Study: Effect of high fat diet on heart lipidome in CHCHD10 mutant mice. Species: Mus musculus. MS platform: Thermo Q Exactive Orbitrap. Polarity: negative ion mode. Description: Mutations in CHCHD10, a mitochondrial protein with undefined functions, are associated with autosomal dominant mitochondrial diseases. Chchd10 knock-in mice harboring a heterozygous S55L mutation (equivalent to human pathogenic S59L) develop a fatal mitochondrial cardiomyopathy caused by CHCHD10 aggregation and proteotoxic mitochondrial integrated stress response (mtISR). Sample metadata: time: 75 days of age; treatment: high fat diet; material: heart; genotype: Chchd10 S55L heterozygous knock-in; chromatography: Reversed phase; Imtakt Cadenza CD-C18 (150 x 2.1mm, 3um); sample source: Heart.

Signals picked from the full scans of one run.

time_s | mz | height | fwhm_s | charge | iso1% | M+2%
1279 | 726.6283 | 5.8e4 | 14 | 1 | 53 | -
1279 | 700.6114 | 5.8e4 | 7 | - | - | -
1280 | 975.6355 | 6.7e4 | 11 | 1 | 69 | -
1281 | 835.6495 | 6.1e5 | 12 | 1 | 57 | 47
1281 | 717.6012 | 1.2e5 | 10 | 1 | 35 | -
1281 | 922.6964 | 1.2e5 | 11 | 1 | 63 | -
1281 | 706.5285 | 5.5e4 | 7 | - | - | -
1282 | 874.5965 | 2.6e5 | 8 | 1 | 59 | -
1282 | 893.6684 | 2.2e5 | 8 | 1 | 67 | 19
1282 | 1165.7679 | 1.7e5 | 22 | 1 | 73 | 27
1282 | 602.8923 | 1.7e5 | 18 | 1 | 41 | 27
1282 | 627.5324 | 1.5e5 | 11 | - | - | -
1282 | 633.8860 | 1.4e5 | 21 | - | - | -
1282 | 891.5870 | 1.2e5 | 12 | 1 | 53 | -
1282 | 769.3536 | 1.1e5 | 5 | - | - | -
1282 | 679.5092 | 7.0e4 | 6 | - | - | -
1282 | 601.8964 | 7.0e4 | 21 | - | - | -
1282 | 600.8973 | 6.5e4 | 24 | - | - | -
1282 | 898.5937 | 5.2e4 | 8 | - | - | -
1283 | 820.6470 | 5.7e5 | 10 | 1 | 47 | 13
1283 | 632.8871 | 1.3e5 | 21 | - | - | -
1283 | 636.8799 | 9.0e4 | 26 | - | - | -
1283 | 235.9262 | 6.5e4 | 103 | - | - | -
1283 | 942.5844 | 6.3e4 | 10 | 1 | 62 | -
1283 | 754.3584 | 6.2e4 | 10 | 1 | 49 | 95
1283 | 962.6899 | 5.8e4 | 8 | 1 | 62 | -
1285 | 896.6802 | 8.3e4 | 10 | 1 | 53 | -
1285 | 713.6066 | 6.2e4 | 8 | 1 | 39 | -
1285 | 888.6329 | 6.0e4 | 10 | - | - | -
1286 | 780.3742 | 1.1e5 | 8 | 1 | 54 | 92
1287 | 396.1464 | 6.9e4 | 19 | - | - | -
1288 | 1139.7534 | 1.1e5 | 9 | 1 | 55 | -
1288 | 687.5900 | 5.0e4 | 15 | - | - | -
1289 | 898.6913 | 5.8e4 | 9 | 1 | 65 | -
1292 | 1018.7424 | 3.5e5 | 9 | 1 | 76 | 27
1292 | 753.4093 | 1.2e5 | 9 | 1 | 43 | 76
1292 | 876.6108 | 9.6e4 | 17 | 1 | 61 | -
1292 | 918.7598 | 7.8e4 | 8 | 1 | 82 | -
1292 | 727.4618 | 7.8e4 | 7 | - | - | -
1292 | 1031.7329 | 6.3e4 | 11 | 1 | 72 | -
1292 | 893.6030 | 6.2e4 | 11 | - | - | -
1292 | 1086.7287 | 5.7e4 | 9 | - | - | -
1292 | 757.4053 | 5.1e4 | 6 | - | - | -
1293 | 1191.7831 | 5.3e5 | 15 | 1 | 74 | 30
1293 | 752.5510 | 3.1e5 | 8 | 1 | 54 | -
1293 | 717.4324 | 2.2e5 | 9 | 1 | 45 | 56
1293 | 1466.9742 | 1.9e5 | 81 | 1 | 30 | -
1293 | 737.4899 | 1.5e5 | 8 | 1 | 50 | -
1293 | 779.6521 | 1.5e5 | 8 | 1 | 48 | -
1293 | 769.4649 | 1.3e5 | 8 | 1 | 27 | 55
1293 | 1213.7656 | 1.2e5 | 19 | 1 | 67 | -
1293 | 904.7452 | 1.2e5 | 7 | 1 | 46 | -
1293 | 836.6169 | 7.6e4 | 8 | - | - | -
1293 | 596.5634 | 6.6e4 | 9 | - | - | -
1293 | 886.7521 | 6.2e4 | 11 | - | - | -
1293 | 786.6039 | 6.1e4 | 9 | 1 | 61 | -
1293 | 789.5210 | 5.7e4 | 7 | - | - | -
1293 | 887.7538 | 5.7e4 | 6 | - | - | -
1293 | 970.7921 | 5.6e4 | 8 | 1 | 30 | -
1293 | 1173.7737 | 5.6e4 | 17 | 1 | 67 | -
1293 | 805.4416 | 5.2e4 | 7 | - | - | -
1293 | 734.6319 | 4.8e4 | 7 | - | - | -
1294 | 830.6743 | 9.8e4 | 9 | - | - | -
1294 | 932.7747 | 6.2e4 | 9 | 1 | 71 | -
1294 | 956.6600 | 5.5e4 | 13 | - | - | -
1295 | 1033.7485 | 4.8e5 | 9 | 1 | 51 | -
1295 | 888.6709 | 4.6e5 | 14 | 1 | 57 | -
1295 | 824.5807 | 2.3e5 | 11 | 1 | 40 | -
1295 | 644.5958 | 2.3e5 | 9 | 1 | 47 | -
1295 | 841.5704 | 1.5e5 | 9 | 1 | 45 | -
1295 | 815.5543 | 1.2e5 | 9 | 1 | 60 | -
1295 | 905.6607 | 6.9e4 | 11 | 1 | 46 | -
1295 | 892.5649 | 6.9e4 | 6 | - | - | -
1295 | 779.4252 | 6.5e4 | 6 | - | - | -
1295 | 879.6455 | 5.7e4 | 8 | - | - | -
1295 | 1274.1498 | 5.5e4 | 7 | - | - | -
1296 | 885.7073 | 3.3e5 | 11 | 1 | 53 | 14
1296 | 798.5643 | 2.2e5 | 8 | 1 | 42 | -
1296 | 622.5784 | 1.4e5 | 9 | 1 | 58 | 20
1296 | 743.4474 | 1.3e5 | 8 | 1 | 37 | 47
1296 | 819.5881 | 5.7e4 | 8 | - | - | -
1296 | 958.7882 | 5.0e4 | 8 | - | - | -
1298 | 1217.7987 | 1.6e5 | 20 | 1 | 71 | 27
1298 | 720.3708 | 6.8e4 | 6 | - | - | -
1298 | 781.4224 | 6.1e4 | 12 | - | - | -
1298 | 930.7600 | 5.4e4 | 8 | - | - | -
1298 | 686.5777 | 5.3e4 | 8 | - | - | -
1298 | 746.4498 | 5.0e4 | 6 | - | - | -
1299 | 618.5812 | 4.3e5 | 9 | 1 | 47 | -
1299 | 938.6864 | 2.5e5 | 9 | 1 | 52 | 20
1299 | 763.5069 | 1.3e5 | 11 | 1 | 44 | -
1299 | 944.7741 | 5.9e4 | 8 | - | - | -
1300 | 874.7003 | 4.2e5 | 8 | 1 | 54 | -
1300 | 872.6398 | 4.1e5 | 11 | 1 | 51 | 25
1300 | 805.6698 | 1.3e5 | 9 | 1 | 59 | -
1300 | 1046.6313 | 1.1e5 | 12 | - | - | -
1300 | 848.6954 | 1.1e5 | 12 | - | - | -
1300 | 864.6637 | 1.1e5 | 11 | - | - | -
1300 | 818.6291 | 5.3e4 | 13 | - | - | -
1301 | 995.6672 | 5.7e5 | 12 | 1 | 60 | 24
1301 | 1007.7333 | 3.8e5 | 9 | 1 | 61 | 24
1301 | 911.6618 | 1.6e5 | 11 | 1 | 62 | -
1301 | 891.6855 | 1.1e5 | 9 | 1 | 62 | -
1301 | 910.6625 | 1.0e5 | 7 | - | - | -
1301 | 1057.6369 | 7.3e4 | 8 | 1 | 63 | -
1301 | 1125.8624 | 6.9e4 | 9 | 1 | 62 | -
1301 | 1463.9612 | 6.7e4 | 14 | 1 | 101 | -
1301 | 1072.6059 | 6.6e4 | 11 | - | - | -
1301 | 912.7674 | 6.3e4 | 5 | - | - | -
1301 | 960.6426 | 5.9e4 | 9 | - | - | -
1301 | 753.4791 | 5.7e4 | 9 | - | - | -
1302 | 799.6645 | 6.1e5 | 9 | 1 | 44 | 18
1302 | 749.5887 | 4.0e5 | 8 | 1 | 56 | 13
1302 | 917.6512 | 3.7e5 | 11 | 1 | 56 | 46
1302 | 943.6523 | 1.9e5 | 11 | - | - | -
1302 | 934.6402 | 1.8e5 | 13 | 1 | 54 | 50
1302 | 989.6507 | 1.5e5 | 9 | 1 | 58 | 18
1302 | 1000.7707 | 1.5e5 | 9 | 1 | 69 | -
1302 | 1063.6561 | 1.5e5 | 12 | 1 | 63 | 23
1302 | 1080.6429 | 1.2e5 | 12 | - | - | -
1302 | 973.6726 | 8.6e4 | 9 | 1 | 66 | -
1302 | 214.9258 | 8.0e4 | 9 | - | - | -
1302 | 1147.7817 | 8.0e4 | 11 | 1 | 83 | -
1302 | 1053.6270 | 5.6e4 | 12 | - | - | -
1302 | 1007.6209 | 5.3e4 | 8 | - | - | -
1303 | 782.6078 | 3.2e5 | 13 | 1 | 52 | -
1303 | 1012.6570 | 3.0e5 | 12 | 1 | 50 | -
1303 | 1004.6187 | 1.2e5 | 11 | 1 | 67 | -
1303 | 985.6376 | 1.1e5 | 13 | 1 | 59 | 65
1303 | 1011.6396 | 9.1e4 | 11 | - | - | -
1303 | 1002.6285 | 8.8e4 | 14 | 1 | 74 | -
1303 | 1047.6351 | 6.5e4 | 12 | - | - | -
1303 | 1072.7606 | 5.8e4 | 8 | 1 | 90 | -
1303 | 740.6436 | 5.8e4 | 8 | - | - | -
1305 | 826.5941 | 6.9e4 | 9 | 1 | 48 | -
1306 | 914.6882 | 3.3e5 | 10 | 1 | 73 | 16
1306 | 961.6594 | 3.1e5 | 13 | 1 | 51 | 15
1306 | 1029.6471 | 8.0e4 | 14 | 1 | 71 | -
1306 | 1019.6170 | 5.7e4 | 8 | 1 | 50 | -
1306 | 1068.7578 | 5.5e4 | 11 | - | - | -
1306 | 807.4261 | 5.4e4 | 5 | - | - | -
1307 | 1052.7707 | 1.2e5 | 11 | 1 | 57 | 35
1308 | 872.6852 | 5.7e5 | 10 | 1 | 53 | -
1308 | 1057.7500 | 1.2e5 | 10 | 1 | 66 | -
1308 | 890.6763 | 1.2e5 | 8 | - | - | -
1308 | 826.6795 | 6.3e4 | 8 | - | - | -
1309 | 700.6029 | 2.2e5 | 8 | - | - | -
1309 | 940.6700 | 8.6e4 | 7 | 1 | 50 | -
1309 | 778.6192 | 6.2e4 | 11 | 1 | 46 | -
1312 | 640.5900 | 3.9e5 | 8 | 1 | 39 | 11
1312 | 657.5811 | 3.0e5 | 8 | 1 | 40 | 10
1312 | 784.6240 | 1.2e5 | 13 | 1 | 46 | -
1312 | 765.6264 | 7.4e4 | 11 | 1 | 45 | -
1313 | 701.6062 | 5.2e5 | 10 | 1 | 42 | 11
1313 | 800.6194 | 4.1e5 | 10 | 1 | 54 | 12
1313 | 850.6344 | 3.4e5 | 10 | 1 | 45 | 14
1313 | 674.5872 | 1.4e5 | 11 | 1 | 44 | 33
1313 | 774.6019 | 6.0e4 | 8 | 1 | 50 | -
1313 | 868.6077 | 4.8e4 | 11 | 1 | 66 | -
1314 | 684.6162 | 4.7e5 | 11 | 1 | 47 | 11
1314 | 771.6404 | 1.3e5 | 8 | 1 | 52 | 16
1314 | 1083.7651 | 6.4e4 | 12 | 1 | 89 | -
1314 | 984.7415 | 5.8e4 | 19 | 1 | 75 | -
1315 | 704.6214 | 1.9e5 | 10 | 1 | 48 | 13
1315 | 721.6119 | 1.5e5 | 8 | 1 | 40 | -
1315 | 720.5770 | 1.5e5 | 10 | 1 | 42 | -
1317 | 606.5826 | 8.3e4 | 8 | 1 | 36 | -
1318 | 1028.7704 | 1.5e5 | 10 | 1 | 73 | -
1318 | 902.6866 | 5.7e4 | 10 | 1 | 59 | -
1319 | 862.7105 | 2.9e5 | 10 | 1 | 28 | -
1319 | 746.5935 | 2.7e5 | 8 | 1 | 47 | 16
1319 | 632.5972 | 1.3e5 | 10 | 1 | 52 | -
1319 | 757.4645 | 8.1e4 | 11 | 1 | 53 | 74
1319 | 810.6856 | 5.1e4 | 7 | 1 | 52 | -
1320 | 846.6587 | 4.3e5 | 8 | 1 | 47 | 40
1320 | 924.6766 | 2.3e5 | 7 | 1 | 68 | 17
1320 | 407.1877 | 6.2e4 | 90 | - | - | -
1320 | 717.7143 | 6.1e4 | 14 | 1 | 39 | -
1320 | 1219.8139 | 4.9e4 | 12 | 1 | 62 | -
1321 | 873.7101 | 5.1e5 | 10 | 1 | 43 | -
1321 | 705.5772 | 2.3e5 | 6 | 1 | 42 | -
1321 | 890.6993 | 1.5e5 | 8 | - | - | -
1321 | 826.6349 | 1.4e5 | 8 | 1 | 54 | -
1321 | 751.5691 | 9.4e4 | 6 | 1 | 52 | -
1321 | 792.5860 | 8.7e4 | 8 | 1 | 44 | -
1321 | 941.7013 | 8.7e4 | 10 | 1 | 52 | -
1321 | 900.7086 | 5.3e4 | 10 | 1 | 58 | -
1324 | 1004.7705 | 7.8e4 | 8 | - | - | -
1325 | 1094.7271 | 1.2e5 | 10 | 1 | 62 | 15
1325 | 1077.7367 | 1.1e5 | 10 | 1 | 51 | 22
1325 | 492.1096 | 1.1e5 | 33 | - | - | -
1325 | 754.6579 | 7.3e4 | 11 | 1 | 59 | -
1325 | 865.6686 | 6.2e4 | 10 | 1 | 46 | -
1326 | 1123.7813 | 2.2e5 | 10 | 1 | 66 | 30
1326 | 848.6785 | 1.9e5 | 9 | - | - | -
1326 | 1149.7967 | 1.3e5 | 12 | 1 | 68 | -
1326 | 494.1064 | 1.1e5 | 34 | - | - | -
1326 | 983.7337 | 8.6e4 | 10 | - | - | -
1326 | 745.6318 | 8.1e4 | 17 | - | - | -
1326 | 1059.7651 | 6.7e4 | 14 | 1 | 85 | -
1326 | 810.4032 | 6.0e4 | 5 | - | - | -
1326 | 1120.7424 | 5.7e4 | 14 | - | - | -
1326 | 744.6279 | 5.0e4 | 7 | - | - | -
1327 | 1193.7991 | 2.1e5 | 11 | 1 | 72 | 30
1327 | 655.5625 | 1.9e5 | 8 | - | - | -
1327 | 782.3894 | 1.6e5 | 7 | 1 | 48 | 103
1327 | 797.3839 | 1.1e5 | 5 | - | - | -
1327 | 601.8968 | 7.6e4 | 17 | - | - | -
1327 | 786.3855 | 5.4e4 | 6 | - | - | -
1327 | 570.9019 | 5.3e4 | 21 | - | - | -
1327 | 1215.7808 | 5.2e4 | 11 | 1 | 73 | -
1327 | 741.6373 | 5.0e4 | 6 | - | - | -
1329 | 1035.7650 | 5.9e5 | 14 | 1 | 73 | 26
1329 | 634.8820 | 3.0e5 | 31 | 1 | 44 | 31
1329 | 602.8921 | 1.8e5 | 31 | 1 | 36 | 32
1329 | 633.8860 | 1.4e5 | 31 | - | - | -
1329 | 396.1464 | 1.0e5 | 36 | - | - | -
1329 | 424.1781 | 7.9e4 | 34 | - | - | -
1329 | 271.0550 | 7.6e4 | 44 | - | - | -
1329 | 1103.7525 | 5.1e4 | 14 | 1 | 78 | 40
1330 | 791.5410 | 2.9e5 | 13 | 1 | 71 | -
1330 | 771.4801 | 2.4e5 | 7 | 1 | 55 | 70
1330 | 807.4576 | 1.5e5 | 8 | 1 | 60 | -
1330 | 632.8869 | 1.3e5 | 27 | - | - | -
1330 | 855.5963 | 1.3e5 | 15 | - | - | -
1330 | 972.8065 | 1.2e5 | 9 | 1 | 66 | -
1330 | 958.7908 | 1.2e5 | 8 | 1 | 72 | -
1330 | 775.5491 | 1.1e5 | 8 | - | - | -
1330 | 776.5592 | 9.2e4 | 6 | - | - | -
1330 | 1054.7856 | 9.2e4 | 9 | 1 | 73 | -
1330 | 986.8220 | 6.9e4 | 8 | 1 | 86 | -
1330 | 858.6268 | 6.6e4 | 6 | - | - | -
1330 | 850.5620 | 4.9e4 | 13 | - | - | -
1331 | 646.6118 | 3.6e5 | 13 | 1 | 45 | 13
1331 | 715.6205 | 2.2e5 | 9 | 1 | 40 | -
1331 | 809.4533 | 1.6e5 | 7 | 1 | 39 | 28
1331 | 806.5979 | 1.6e5 | 14 | 1 | 68 | -
1331 | 833.6999 | 1.3e5 | 11 | 1 | 49 | -
1331 | 600.8966 | 8.3e4 | 29 | - | - | -
1331 | 254.0648 | 7.6e4 | 75 | - | - | -
1331 | 781.5098 | 5.8e4 | 7 | - | - | -
1331 | 814.6326 | 5.6e4 | 9 | - | - | -
1331 | 944.7760 | 5.2e4 | 6 | 1 | 88 | -
1331 | 886.5553 | 5.0e4 | 43 | - | - | -
1332 | 760.6080 | 3.4e5 | 14 | 1 | 44 | -
1332 | 784.6230 | 2.9e5 | 8 | 1 | 57 | -
1332 | 698.6309 | 2.7e5 | 11 | 1 | 49 | -
1332 | 688.6034 | 8.7e4 | 8 | - | - | -
1332 | 379.1564 | 8.3e4 | 44 | - | - | -
1332 | 744.5895 | 5.4e4 | 8 | 1 | 51 | -
1332 | 735.6273 | 5.2e4 | 11 | - | - | -
1333 | 1493.9486 | 2.5e5 | 12 | 1 | 100 | -
1333 | 728.6429 | 7.9e4 | 12 | - | - | -
1333 | 907.6777 | 6.9e4 | 11 | 1 | 68 | -
1333 | 632.9378 | 5.7e4 | 33 | - | - | -
1333 | 933.6931 | 5.6e4 | 11 | - | - | -
1334 | 742.5397 | 4.3e5 | 7 | 1 | 46 | -
1334 | 890.6862 | 3.3e5 | 9 | 1 | 51 | 23
1334 | 916.7020 | 2.9e5 | 9 | 1 | 53 | 16
1334 | 774.5452 | 2.7e5 | 7 | 1 | 45 | -
1334 | 833.6115 | 2.6e5 | 6 | - | - | -
1334 | 758.6072 | 2.5e5 | 8 | 1 | 49 | -
1334 | 745.4632 | 2.0e5 | 9 | 1 | 45 | 82
1334 | 750.5437 | 1.6e5 | 6 | 1 | 57 | -
1334 | 746.5147 | 1.5e5 | 16 | 1 | 70 | -
1334 | 856.6046 | 1.2e5 | 12 | - | - | -
1334 | 878.5929 | 1.0e5 | 24 | 1 | 69 | -
1334 | 947.7942 | 9.2e4 | 9 | 1 | 31 | -
1334 | 793.5594 | 8.5e4 | 9 | - | - | -
1334 | 880.6065 | 7.6e4 | 11 | - | - | -
1334 | 794.5694 | 7.5e4 | 12 | - | - | -
1334 | 858.6235 | 7.0e4 | 7 | - | - | -
1334 | 772.5289 | 6.5e4 | 11 | - | - | -
1334 | 914.7820 | 6.3e4 | 6 | - | - | -
1334 | 740.5216 | 5.8e4 | 9 | - | - | -
1334 | 828.5774 | 5.8e4 | 13 | - | - | -
1334 | 1304.1977 | 5.5e4 | 8 | 1 | 88 | 72
1334 | 887.5635 | 5.2e4 | 12 | - | - | -
1336 | 734.5923 | 6.0e5 | 8 | 1 | 37 | 12
1336 | 620.5970 | 5.3e5 | 9 | 1 | 51 | 12
1336 | 780.5823 | 1.9e5 | 9 | 1 | 57 | 28
1336 | 807.6833 | 1.7e5 | 8 | 1 | 55 | -
1336 | 765.5220 | 1.5e5 | 8 | - | - | -
1336 | 1367.9018 | 1.5e5 | 11 | 1 | 91 | 38
1336 | 783.4387 | 1.4e5 | 8 | 1 | 40 | -
1336 | 932.7765 | 1.3e5 | 9 | 1 | 61 | -
1336 | 781.4404 | 1.2e5 | 9 | 1 | 53 | -
1336 | 1030.7848 | 9.8e4 | 13 | 1 | 74 | -
1336 | 718.6377 | 9.1e4 | 9 | 1 | 44 | -
1336 | 1085.7801 | 9.0e4 | 9 | 1 | 74 | -
1336 | 624.5936 | 8.5e4 | 7 | - | - | -
1336 | 755.4936 | 7.9e4 | 9 | - | - | -
1336 | 393.1722 | 7.8e4 | 44 | - | - | -
1336 | 676.6253 | 6.6e4 | 7 | - | - | -
1336 | 1417.9143 | 6.1e4 | 11 | 1 | 72 | -
1336 | 248.9220 | 5.9e4 | 45 | - | - | -
1336 | 718.5756 | 5.1e4 | 6 | - | - | -
1337 | 887.7240 | 3.3e5 | 9 | 1 | 56 | 21
1337 | 1565.9613 | 3.2e5 | 90 | 1 | 63 | 26
1337 | 1004.7702 | 1.6e5 | 7 | 1 | 61 | -
1337 | 885.5509 | 1.2e5 | 28 | - | - | -
1337 | 410.1622 | 1.1e5 | 37 | - | - | -
1337 | 870.7054 | 7.9e4 | 8 | 1 | 43 | -
1337 | 802.5636 | 6.6e4 | 9 | - | - | -
1337 | 782.5127 | 5.8e4 | 12 | - | - | -
1337 | 764.5232 | 5.2e4 | 16 | - | - | -
1337 | 805.5799 | 5.0e4 | 13 | - | - | -
1337 | 1278.1809 | 5.0e4 | 5 | 1 | 81 | -
1338 | 786.6350 | 1.3e5 | 14 | 1 | 52 | -
1338 | 650.6102 | 1.1e5 | 9 | 1 | 47 | -
1338 | 377.2731 | 7.8e4 | 63 | - | - | -
1338 | 904.7132 | 7.3e4 | 8 | 1 | 58 | -
1338 | 496.1030 | 4.9e4 | 34 | - | - | -
1339 | 1393.9179 | 2.5e5 | 11 | 1 | 88 | -
1339 | 1415.8992 | 5.1e4 | 8 | 1 | 76 | -
1339 | 828.6151 | 5.0e4 | 7 | - | - | -
1340 | 1061.7801 | 6.4e4 | 12 | 1 | 90 | -
1341 | 1419.9339 | 2.8e5 | 13 | 1 | 87 | -
1341 | 980.7705 | 7.7e4 | 7 | 1 | 54 | -
1341 | 1541.9484 | 7.4e4 | 7 | 1 | 89 | -
1341 | 1441.9155 | 5.5e4 | 7 | 1 | 77 | -
1343 | 1467.9298 | 6.2e5 | 7 | 1 | 97 | -
1343 | 1530.9264 | 1.4e5 | 6 | 1 | 76 | -
1343 | 1552.9086 | 1.1e5 | 5 | 1 | 91 | 58
1343 | 1491.9289 | 7.9e4 | 8 | 1 | 84 | -
1343 | 1483.9045 | 5.4e4 | 6 | 1 | 90 | -
1344 | 726.5611 | 8.3e4 | 9 | - | - | -
1344 | 738.6626 | 7.9e4 | 9 | 1 | 41 | -
1344 | 1006.7837 | 6.9e4 | 9 | 1 | 60 | -
1344 | 755.6535 | 5.0e4 | 7 | 1 | 58 | -
1345 | 1012.7702 | 3.7e5 | 13 | 1 | 54 | -
1345 | 828.6496 | 3.2e5 | 8 | 1 | 56 | 17
1345 | 985.7478 | 1.7e5 | 9 | 1 | 65 | 29
1345 | 1585.9361 | 1.2e5 | 9 | - | - | -
1345 | 696.6416 | 7.9e4 | 8 | - | - | -
1345 | 1195.8141 | 5.6e4 | 11 | 1 | 67 | -
1345 | 789.7709 | 5.1e4 | 15 | - | - | -
1346 | 1580.9372 | 1.7e5 | 9 | 1 | 86 | 48
1346 | 723.6260 | 1.7e5 | 11 | 1 | 37 | -
1346 | 1533.9232 | 1.2e5 | 11 | 1 | 90 | 77
1347 | 312.1723 | 1.5e5 | 89 | - | - | -
1347 | 747.4796 | 1.3e5 | 9 | 2 | 106 | -
1347 | 1028.7703 | 7.0e4 | 7 | 1 | 61 | -
1347 | 374.2450 | 6.0e4 | 8 | - | - | -
1347 | 373.9946 | 5.3e4 | 8 | 2 | 49 | -
1349 | 712.6469 | 6.2e5 | 8 | 1 | 50 | 16
1349 | 669.6236 | 3.4e5 | 9 | 1 | 21 | -
1349 | 685.6109 | 2.3e5 | 6 | 1 | 51 | -
1349 | 729.6364 | 2.2e5 | 9 | 1 | 55 | -
1349 | 265.1480 | 1.2e5 | 43 | - | - | -
1349 | 1586.9393 | 1.2e5 | 8 | 1 | 52 | -
1349 | 702.6173 | 5.7e4 | 7 | - | - | -
1349 | 658.5938 | 5.2e4 | 5 | - | - | -
1350 | 1546.9813 | 3.4e5 | 9 | 1 | 70 | 37
1350 | 634.6114 | 2.0e5 | 8 | 1 | 45 | -
1350 | 1433.9514 | 1.9e5 | 15 | 1 | 85 | 38
1350 | 748.6068 | 1.6e5 | 6 | 1 | 59 | -
1350 | 946.7902 | 1.3e5 | 7 | - | - | -
1350 | 960.8052 | 1.2e5 | 7 | 1 | 76 | 40
1350 | 974.8219 | 7.7e4 | 7 | 1 | 74 | -
1350 | 299.2592 | 5.1e4 | 111 | - | - | -
1350 | 948.7978 | 5.0e4 | 6 | - | - | -
1351 | 706.6354 | 4.6e5 | 13 | 1 | 50 | -
1351 | 1011.7641 | 3.4e5 | 13 | - | - | -
1351 | 759.7595 | 1.4e5 | 10 | 1 | 48 | 19
1351 | 1369.9181 | 1.1e5 | 7 | 1 | 80 | 38
1351 | 763.6033 | 1.0e5 | 7 | 1 | 52 | -
1351 | 1417.9152 | 7.9e4 | 7 | - | - | -
1351 | 1015.7922 | 5.1e4 | 6 | - | - | -
1352 | 1493.9433 | 6.2e5 | 6 | 1 | 86 | -
1352 | 1443.9295 | 3.0e5 | 5 | 1 | 79 | -
1352 | 1056.8004 | 2.0e5 | 7 | 1 | 64 | -
1352 | 988.7730 | 7.9e4 | 5 | - | - | -
1352 | 1561.9332 | 5.9e4 | 7 | - | - | -
1353 | 293.1761 | 4.9e5 | 242 | - | - | -
1353 | 1532.9412 | 1.1e5 | 3 | - | - | -
1353 | 1127.8077 | 9.9e4 | 5 | 1 | 56 | -
1353 | 221.1545 | 9.9e4 | 26 | - | - | -
1353 | 664.6244 | 9.8e4 | 7 | - | - | -
1353 | 407.2817 | 9.1e4 | 18 | - | - | -
1354 | 779.5985 | 4.0e5 | 8 | 1 | 50 | 13
1354 | 609.5572 | 1.6e5 | 36 | 1 | 58 | -
1354 | 481.3318 | 9.8e4 | 9 | - | - | -
1356 | 1447.7201 | 4.6e5 | 10 | 2 | 120 | -
1356 | 1475.4209 | 1.5e5 | 6 | - | - | -
1356 | 735.4787 | 1.5e5 | 7 | 2 | 60 | -
1357 | 1449.4299 | 2.7e5 | 12 | 1 | 87 | 42
1357 | 1447.5570 | 2.5e5 | 8 | 1 | 58 | -
1357 | 665.6212 | 2.3e5 | 7 | - | - | -
1357 | 1546.8780 | 1.8e5 | 9 | - | - | -
1357 | 748.4851 | 1.7e5 | 12 | 2 | 86 | -
1357 | 1432.9377 | 1.3e5 | 10 | - | - | -
1357 | 1350.8435 | 1.2e5 | 9 | - | - | -
1357 | 1418.9180 | 1.1e5 | 12 | - | - | -
1357 | 875.8435 | 1.0e5 | 10 | - | - | -
1357 | 361.8724 | 9.8e4 | 9 | - | - | -
1357 | 361.7420 | 5.1e4 | 6 | - | - | -
1358 | 362.2451 | 6.1e5 | 9 | - | - | -
1358 | 361.9943 | 6.0e5 | 9 | - | - | -
1358 | 1449.2105 | 5.1e5 | 7 | 1 | 52 | -
